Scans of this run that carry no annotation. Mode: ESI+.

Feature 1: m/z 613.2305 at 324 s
#M/Z;Relative %
274.064;14
276.080;20
294.090;12
307.013;79
335.007;44
352.111;10
363.075;20
391.070;100
392.075;27
398.116;36
416.126;52
417.132;12
473.184;35
613.230;70

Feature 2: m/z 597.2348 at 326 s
#M/Z;Relative %
187.148;7
279.126;10
307.013;73
335.008;38
363.075;18
391.070;100
392.076;23
409.080;9
419.173;8
432.096;19
457.190;7
561.215;11
579.225;14
597.235;48

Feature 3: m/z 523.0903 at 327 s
#M/Z;Relative %
345.004;5
346.012;5
362.007;15
363.014;5
397.024;5
411.013;8
424.009;4
428.018;5
439.033;3
466.020;7
467.028;72
468.031;10
505.105;7
523.091;100

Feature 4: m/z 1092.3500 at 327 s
#M/Z;Relative %
278.981;2
334.994;2
336.003;18
345.015;7
350.055;3
374.055;5
390.070;2
392.065;100
393.068;9
419.089;2
448.127;90
449.130;10

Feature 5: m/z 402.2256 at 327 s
#M/Z;Relative %
91.054;67
93.070;46
95.049;48
95.085;55
123.044;46
138.055;47
173.132;74
194.081;69
201.163;46
212.091;74
246.112;68
264.122;51
342.206;48
402.230;100

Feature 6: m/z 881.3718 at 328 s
#M/Z;Relative %
336.003;15
392.065;100
393.068;14
420.215;11
448.128;73
449.131;13
549.207;12
577.234;10
578.241;11
593.192;13
622.231;87
623.234;19
666.258;12
684.267;20

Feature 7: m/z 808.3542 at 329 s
#M/Z;Relative %
242.075;12
336.003;15
358.109;19
373.132;10
392.065;100
393.068;16
406.093;29
419.174;29
439.179;22
448.128;83
449.131;16
495.168;14
611.252;52
612.255;12

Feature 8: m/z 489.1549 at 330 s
#M/Z;Relative %
278.982;4
334.995;4
336.003;22
345.016;10
350.055;4
374.055;5
391.057;2
392.065;100
393.068;12
448.128;66
449.131;10

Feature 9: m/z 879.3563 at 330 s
#M/Z;Relative %
326.055;5
336.003;16
345.016;6
392.065;100
393.068;12
448.128;87
449.131;13
511.187;6
535.188;7
537.209;9
595.208;13
638.226;41
639.231;16
682.252;14

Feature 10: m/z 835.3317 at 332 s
#M/Z;Relative %
336.003;15
345.016;5
374.055;4
392.065;100
393.068;12
394.197;7
403.156;4
405.159;4
419.173;8
420.216;13
426.134;3
438.224;19
448.128;95
449.131;14

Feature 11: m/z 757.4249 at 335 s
#M/Z;Relative %
177.052;21
229.156;11
243.135;18
383.218;23
384.221;3
397.197;100
398.200;14

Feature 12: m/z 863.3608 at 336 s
#M/Z;Relative %
334.994;2
336.003;14
345.015;6
350.054;2
374.055;4
392.065;96
393.068;11
419.174;5
448.128;100
449.130;13

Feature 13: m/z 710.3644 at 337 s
#M/Z;Relative %
177.052;18
192.026;7
243.135;16
316.284;2
336.156;56
337.159;6
397.197;100
398.200;12

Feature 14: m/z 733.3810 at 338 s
#M/Z;Relative %
192.026;16
316.284;3
336.156;97
337.159;13
418.197;2
419.171;14
420.214;100
421.217;16

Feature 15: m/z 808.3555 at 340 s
#M/Z;Relative %
336.003;13
345.016;5
392.065;97
393.068;12
406.093;18
439.179;8
448.128;100
449.131;15
457.190;5
513.179;6
542.182;4
545.169;4
611.251;22
612.254;6

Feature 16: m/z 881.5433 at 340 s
#M/Z;Relative %
336.003;3
392.065;21
393.068;4
419.174;9
420.219;4
448.128;15
449.132;4
569.192;3
622.231;17
623.233;5
640.241;5
666.258;4
853.548;5
881.543;100

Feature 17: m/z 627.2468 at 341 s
#M/Z;Relative %
274.064;35
276.080;37
294.091;25
352.111;19
370.121;17
378.098;11
380.106;12
390.062;14
398.116;50
406.093;58
430.142;100
431.146;13
473.184;28
627.246;66

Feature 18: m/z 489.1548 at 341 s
#M/Z;Relative %
180.101;2
278.982;4
334.994;4
336.003;22
337.006;2
345.015;11
350.055;4
374.055;6
392.065;100
393.068;12
448.127;63
449.131;10

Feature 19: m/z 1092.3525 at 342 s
#M/Z;Relative %
278.982;2
334.994;3
336.003;18
345.015;7
350.055;3
374.055;5
390.070;2
392.065;100
393.068;9
448.127;93
449.130;11

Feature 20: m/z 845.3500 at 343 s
#M/Z;Relative %
173.132;4
209.128;3
227.179;5
336.003;13
345.015;6
374.054;4
392.065;89
393.068;17
412.091;5
448.128;100
449.130;22
510.142;3
604.221;13
627.245;4

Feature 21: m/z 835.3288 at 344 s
#M/Z;Relative %
336.003;5
345.015;2
362.103;3
363.111;3
392.065;34
393.068;3
419.174;100
420.173;22
437.192;8
438.197;2
448.127;35
449.130;5

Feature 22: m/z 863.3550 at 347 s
#M/Z;Relative %
119.085;2
311.044;4
334.995;2
336.003;15
345.016;6
347.093;2
350.055;2
374.055;4
392.065;100
393.068;14
419.173;3
448.128;95
449.131;16
539.318;5

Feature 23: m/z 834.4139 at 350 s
#M/Z;Relative %
282.109;5
392.065;4
419.174;100
420.177;11
420.217;8
436.208;3
437.192;36
438.190;4
448.128;4

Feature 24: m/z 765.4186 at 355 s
#M/Z;Relative %
212.971;31
230.982;37
286.060;57
287.042;19
310.059;20
311.068;57
312.076;75
324.076;15
341.078;18
392.065;100
448.128;83
507.263;22
508.269;17
568.315;61

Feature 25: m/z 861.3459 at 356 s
#M/Z;Relative %
336.003;14
345.016;5
350.055;2
374.055;4
390.070;4
392.065;92
393.068;8
446.133;4
448.128;100
449.131;11

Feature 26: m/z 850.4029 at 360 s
#M/Z;Relative %
336.003;13
345.016;4
374.055;4
392.065;97
393.068;11
436.208;6
438.228;4
448.128;100
449.130;14
482.159;3
485.148;12
498.156;6
653.299;15
654.302;4

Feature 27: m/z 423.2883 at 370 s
#M/Z;Relative %
59.049;22
81.070;34
83.085;26
95.085;38
99.080;28
107.085;40
121.101;39
137.132;100
139.111;23
173.096;51
181.158;30
243.137;23
333.184;36
423.292;82

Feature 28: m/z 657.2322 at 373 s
#M/Z;Relative %
314.277;2
336.003;12
345.016;5
374.055;3
392.065;94
393.068;10
448.128;100
449.131;13
460.128;5
657.230;4

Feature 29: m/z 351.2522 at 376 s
#M/Z;Relative %
67.054;38
71.085;73
81.070;56
93.070;55
95.085;52
99.080;66
107.085;45
121.101;30
135.117;42
151.111;52
161.132;32
179.143;100
277.216;82
351.254;81

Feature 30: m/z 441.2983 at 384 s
#M/Z;Relative %
69.070;25
81.070;25
85.065;49
95.085;22
113.059;32
143.085;18
249.163;40
267.174;39
281.189;73
299.200;29
391.262;31
423.289;100
424.294;19
441.303;50

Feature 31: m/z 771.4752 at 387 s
#M/Z;Relative %
177.052;12
243.171;47
244.174;4
397.234;100
398.237;16

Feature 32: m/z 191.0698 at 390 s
#M/Z;Relative %
174.054;10
191.070;100

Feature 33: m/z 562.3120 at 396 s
#M/Z;Relative %
177.052;54
178.055;2
184.073;13
218.078;2
220.094;5
365.207;100
366.211;14

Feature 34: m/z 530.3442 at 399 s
#M/Z;Relative %
72.081;4
81.070;2
195.002;3
200.164;19
201.167;13
220.094;100
221.097;4
318.096;4
332.142;5
333.146;7
333.239;81
334.242;7
390.189;2
530.347;37

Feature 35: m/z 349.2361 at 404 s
#M/Z;Relative %
81.070;26
95.049;31
95.085;30
109.101;69
121.101;28
123.044;34
135.116;28
141.054;40
191.179;36
221.116;23
295.205;34
313.215;52
331.225;60
349.234;100

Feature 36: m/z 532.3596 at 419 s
#M/Z;Relative %
113.042;4
154.049;3
188.055;3
195.002;4
198.112;5
210.113;3
220.094;100
221.098;5
335.196;6
335.255;71
336.258;6
353.199;6
376.216;3
532.362;32

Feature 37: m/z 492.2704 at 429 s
#M/Z;Relative %
55.054;2
67.054;4
81.070;3
95.085;3
109.101;4
154.049;2
220.094;99
221.097;5
295.166;12
322.237;3
336.192;3
450.264;5
451.274;2
492.270;100

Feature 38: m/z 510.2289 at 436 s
#M/Z;Relative %
168.101;3
198.112;4
313.068;4
343.224;10
385.234;25
422.228;3
434.175;35
435.179;5
467.312;9
468.315;100
469.321;22
478.201;95
479.204;16
510.228;9

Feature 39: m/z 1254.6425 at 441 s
#M/Z;Relative %
240.016;7
284.042;14
410.140;17
411.143;11
412.141;17
446.145;11
454.166;16
455.169;12
456.167;100
457.171;15
474.177;34
497.193;38
854.406;12
855.406;20

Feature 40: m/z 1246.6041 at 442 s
#M/Z;Relative %
201.163;4
336.003;10
345.016;4
374.055;3
392.065;91
393.068;7
432.096;12
443.090;3
448.128;100
449.132;13
476.122;21
487.114;3
606.237;7
650.262;18

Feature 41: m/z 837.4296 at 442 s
#M/Z;Relative %
201.163;6
230.033;6
394.167;52
395.171;7
412.178;100
413.181;14
430.189;9
435.194;40
436.197;7
749.380;23
750.382;7
793.406;26
794.408;9
837.429;5

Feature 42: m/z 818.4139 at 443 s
#M/Z;Relative %
201.163;3
362.104;7
363.111;3
419.174;100
420.178;12
577.283;8
621.309;14
622.312;3

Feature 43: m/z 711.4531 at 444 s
#M/Z;Relative %
177.052;52
178.055;2
218.078;2
367.223;100
368.226;14

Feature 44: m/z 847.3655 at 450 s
#M/Z;Relative %
175.148;6
201.163;13
336.003;14
345.016;6
350.055;6
392.065;100
393.068;11
432.096;17
448.128;95
449.132;18
476.122;33
477.127;6
606.237;16
650.262;8

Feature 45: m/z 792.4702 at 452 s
#M/Z;Relative %
99.080;3
135.080;2
319.193;3
337.204;3
376.156;2
394.167;35
395.171;5
412.178;100
413.181;13
430.188;13
435.194;40
436.197;7
748.442;33
749.447;9

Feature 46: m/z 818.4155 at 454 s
#M/Z;Relative %
362.103;3
363.112;3
419.174;100
420.178;13
577.283;9
621.309;16
622.312;4

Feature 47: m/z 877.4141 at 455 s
#M/Z;Relative %
336.076;19
364.071;34
392.065;88
412.152;25
438.143;74
448.128;100
465.131;83
483.205;24
607.244;19
609.260;69
637.289;17
662.299;48
680.309;96
681.311;25

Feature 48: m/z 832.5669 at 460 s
#M/Z;Relative %
184.073;16
378.050;4
392.065;4
434.112;4
438.142;2
448.127;3
507.270;100
508.273;18

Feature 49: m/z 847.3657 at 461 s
#M/Z;Relative %
175.148;4
201.163;7
336.003;16
345.016;5
350.055;4
374.055;5
392.065;100
393.068;12
432.096;12
448.128;87
449.132;14
476.122;20
606.237;6
650.263;5

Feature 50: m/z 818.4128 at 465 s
#M/Z;Relative %
419.174;100
420.178;12
577.283;9
621.309;16
622.312;4

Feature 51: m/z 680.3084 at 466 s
#M/Z;Relative %
288.052;10
336.076;11
364.070;13
412.156;34
421.140;14
438.143;22
440.188;12
442.203;9
465.131;100
466.133;14
609.260;66
610.263;14
637.291;20
680.308;28

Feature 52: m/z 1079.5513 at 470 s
#M/Z;Relative %
364.071;11
412.156;38
421.141;11
438.144;21
440.188;12
448.128;9
465.131;86
466.133;10
483.204;12
609.260;100
610.263;16
637.292;31
680.309;86
681.314;18

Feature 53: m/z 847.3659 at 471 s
#M/Z;Relative %
175.148;5
184.073;4
201.163;5
336.003;15
345.016;5
350.054;4
392.065;100
393.068;10
432.096;11
448.128;98
449.132;16
476.122;21
606.237;6
650.262;5

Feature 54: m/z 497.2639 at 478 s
#M/Z;Relative %
219.067;7
240.016;10
263.032;4
284.042;13
307.058;4
412.140;11
430.150;5
446.146;10
456.167;41
457.170;7
469.162;4
474.177;30
475.180;5
497.268;100

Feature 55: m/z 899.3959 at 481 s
#M/Z;Relative %
364.070;12
412.156;42
421.141;13
438.143;23
440.188;11
442.203;11
465.130;92
466.133;13
609.260;100
610.263;20
637.291;28
680.309;72
681.311;16
899.394;14

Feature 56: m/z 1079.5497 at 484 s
#M/Z;Relative %
364.071;10
412.156;33
421.141;10
438.143;19
440.188;10
465.131;82
466.134;9
483.205;10
609.260;100
610.263;17
637.292;29
662.299;9
680.309;93
681.313;21

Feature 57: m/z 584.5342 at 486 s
#M/Z;Relative %
72.081;4
98.060;3
168.138;5
186.148;89
187.152;4
200.164;11
201.164;5
271.205;2
272.208;3
344.184;2
382.367;7
416.323;3
417.325;3
584.534;100

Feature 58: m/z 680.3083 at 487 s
#M/Z;Relative %
364.070;16
412.156;39
421.141;14
438.143;27
440.188;12
447.117;11
448.126;10
465.130;100
466.133;13
483.205;10
609.260;82
610.263;19
637.291;26
680.309;38

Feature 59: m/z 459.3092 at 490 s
#M/Z;Relative %
57.070;11
69.070;54
81.070;18
83.085;17
93.070;9
95.085;14
107.085;10
109.101;10
121.101;8
149.132;18
161.132;9
172.060;6
315.231;29
459.306;100

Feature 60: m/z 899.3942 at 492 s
#M/Z;Relative %
364.071;12
412.156;38
421.141;12
438.143;22
440.188;14
442.203;11
465.130;98
466.133;12
609.260;100
610.263;20
637.291;31
680.309;78
681.312;18
899.398;20

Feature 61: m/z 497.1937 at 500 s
#M/Z;Relative %
219.067;21
240.016;34
263.031;10
284.042;44
307.058;15
412.141;35
430.151;13
446.146;31
456.168;100
457.170;17
469.162;13
474.177;75
475.181;9
497.194;65

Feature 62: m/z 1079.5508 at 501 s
#M/Z;Relative %
364.070;9
412.156;32
421.141;11
438.143;20
440.188;11
465.131;86
466.135;10
483.206;11
609.260;100
610.263;18
637.292;28
662.298;9
680.309;85
681.313;19

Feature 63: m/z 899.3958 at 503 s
#M/Z;Relative %
364.070;11
412.156;38
421.141;13
438.143;21
440.188;13
442.203;10
465.130;91
466.133;11
609.260;100
610.262;18
637.291;28
680.309;78
681.311;17
899.393;14

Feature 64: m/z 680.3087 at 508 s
#M/Z;Relative %
270.042;12
364.071;15
412.156;39
421.141;15
438.143;26
440.188;14
442.203;11
447.118;12
465.131;100
466.133;14
609.260;88
610.263;19
637.291;27
680.308;37

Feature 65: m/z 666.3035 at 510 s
#M/Z;Relative %
350.053;13
395.051;11
398.140;12
407.126;15
412.157;26
424.128;24
425.127;20
451.115;100
452.116;11
469.152;45
595.245;84
596.249;15
604.223;11
623.277;24

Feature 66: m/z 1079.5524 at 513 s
#M/Z;Relative %
364.070;9
412.156;34
421.141;11
438.143;20
440.188;10
465.130;83
466.134;10
483.206;10
609.259;100
610.263;18
637.292;31
662.299;10
680.309;98
681.313;24

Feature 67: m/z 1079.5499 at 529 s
#M/Z;Relative %
184.073;9
412.156;33
421.141;10
438.143;21
440.188;11
465.130;82
466.134;11
483.206;11
609.259;100
610.263;18
637.291;31
662.298;11
680.308;93
681.313;23

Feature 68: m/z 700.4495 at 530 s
#M/Z;Relative %
81.070;3
95.085;3
107.085;2
145.101;2
192.026;33
201.163;5
306.278;12
319.223;89
320.227;9
336.156;3
404.218;100
405.222;14
445.244;3
700.451;37

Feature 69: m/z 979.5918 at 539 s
#M/Z;Relative %
203.052;2
259.078;2
306.278;2
347.093;3
365.104;6
421.130;3
537.302;39
538.305;6
699.352;51
700.356;10
817.539;6
818.543;2
979.592;100

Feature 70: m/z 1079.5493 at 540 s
#M/Z;Relative %
364.070;9
412.156;33
421.141;10
438.143;21
440.188;11
465.130;83
466.134;10
483.205;11
609.259;100
610.262;20
637.292;28
662.299;10
680.308;96
681.312;24

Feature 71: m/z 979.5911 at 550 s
#M/Z;Relative %
306.278;5
337.272;2
339.288;3
347.094;3
365.105;2
537.302;33
538.305;5
685.373;5
697.337;3
699.353;53
700.356;9
817.540;6
818.543;2
979.592;100

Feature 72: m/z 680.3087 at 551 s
#M/Z;Relative %
270.042;9
364.070;13
412.156;37
421.141;13
438.143;23
440.188;13
442.203;10
447.117;10
465.130;100
466.134;13
609.260;81
610.263;16
637.291;26
680.309;34

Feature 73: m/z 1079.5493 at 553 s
#M/Z;Relative %
364.071;10
412.156;39
421.141;12
438.143;21
440.188;12
465.130;90
466.134;12
483.206;12
609.259;100
610.263;18
637.292;29
662.298;10
680.309;95
681.312;23

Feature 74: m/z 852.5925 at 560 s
#M/Z;Relative %
81.070;2
175.148;3
220.094;55
221.097;3
319.223;17
337.273;3
375.249;6
410.140;3
453.158;3
454.165;2
504.117;3
655.488;100
656.491;23
852.591;36

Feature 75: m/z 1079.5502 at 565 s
#M/Z;Relative %
364.071;10
412.155;35
421.140;12
438.142;19
440.187;11
442.202;9
465.130;87
466.134;11
483.205;11
609.259;100
610.262;18
637.291;27
680.308;95
681.312;23

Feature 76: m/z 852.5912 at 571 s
#M/Z;Relative %
81.070;3
95.085;2
175.147;2
220.094;43
221.097;3
319.223;7
375.249;3
410.140;2
655.488;100
656.492;21
852.592;38

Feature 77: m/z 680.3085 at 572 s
#M/Z;Relative %
270.041;10
336.075;9
364.071;11
412.156;35
421.141;12
438.143;20
440.188;11
447.119;10
465.131;100
466.133;14
609.260;78
610.263;17
637.291;24
680.311;32

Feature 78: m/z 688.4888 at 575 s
#M/Z;Relative %
177.052;2
308.294;3
309.298;3
344.255;7
346.270;6
534.427;100
535.430;22
688.486;73

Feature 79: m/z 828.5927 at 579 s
#M/Z;Relative %
74.096;6
177.054;3
220.094;52
221.097;3
313.273;2
319.224;14
375.249;6
631.488;100
632.492;25
828.593;34

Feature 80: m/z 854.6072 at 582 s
#M/Z;Relative %
220.094;47
221.097;3
319.223;7
321.239;6
375.249;2
377.265;2
657.504;100
658.507;26
854.606;36

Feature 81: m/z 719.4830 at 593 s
#M/Z;Relative %
67.054;3
81.070;3
95.085;3
109.101;4
177.052;7
367.224;2
375.249;3
377.265;4
565.421;100
566.424;22
719.482;69

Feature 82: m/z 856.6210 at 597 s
#M/Z;Relative %
74.096;3
81.070;3
95.085;3
177.054;3
220.094;53
221.097;4
321.239;14
339.288;3
377.264;4
657.508;2
658.508;8
659.519;100
660.523;25
856.622;38

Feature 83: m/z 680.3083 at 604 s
#M/Z;Relative %
288.052;9
336.076;10
364.070;11
412.156;33
421.140;12
438.143;21
440.188;10
447.118;10
465.130;100
466.133;11
609.259;75
610.263;15
637.291;24
680.308;30

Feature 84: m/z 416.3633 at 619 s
#M/Z;Relative %
122.072;2
150.067;28
151.075;100
152.082;11
164.083;4
177.091;4
191.106;29
192.110;3
200.091;2
205.122;2
416.363;56

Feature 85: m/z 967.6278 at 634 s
#M/Z;Relative %
85.029;4
91.040;3
95.086;2
97.029;3
339.289;3
347.094;5
365.104;2
405.135;10
523.323;14
683.358;3
685.373;45
686.374;8
805.576;5
967.623;100

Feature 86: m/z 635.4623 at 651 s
#M/Z;Relative %
81.070;1
95.085;1
109.101;1
163.036;8
277.217;2
307.282;1
308.284;1
309.288;1
341.303;1
495.416;35
496.420;6
617.514;1
635.462;100

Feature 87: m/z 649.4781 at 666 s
#M/Z;Relative %
177.052;25
495.416;49
496.419;9
649.478;100

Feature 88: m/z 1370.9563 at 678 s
#M/Z;Relative %
327.076;3
383.139;14
439.202;44
440.205;10
495.264;100
496.268;25
551.327;47
552.330;15
607.389;36
608.392;12
663.451;55
664.454;21
665.457;3
708.508;7

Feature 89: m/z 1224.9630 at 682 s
#M/Z;Relative %
282.278;12
306.278;100
307.284;9
324.288;30
327.076;5
383.139;16
439.202;35
440.205;5
495.264;63
496.268;9
551.327;27
552.330;5
607.389;21
663.451;15

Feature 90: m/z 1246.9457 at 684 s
#M/Z;Relative %
584.499;100
585.502;19
685.432;24
686.435;5

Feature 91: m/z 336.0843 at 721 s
#M/Z;Relative %
81.070;4
169.975;6
187.985;10
211.001;11
215.979;6
229.959;100
233.990;16
238.996;31
257.006;11
280.022;8
290.053;6
295.058;14
313.068;29
336.085;27

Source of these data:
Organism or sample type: Alternaria
Mass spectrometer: Q Exactive
Preparation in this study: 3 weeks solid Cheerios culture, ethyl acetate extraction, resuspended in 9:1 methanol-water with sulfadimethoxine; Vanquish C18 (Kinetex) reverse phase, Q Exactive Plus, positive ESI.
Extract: ethyl acetate
Time: 3 weeks
Method: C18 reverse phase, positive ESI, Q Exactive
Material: fungal culture extract
Study: Chemical and Genetic Fungal Diversity
Accession: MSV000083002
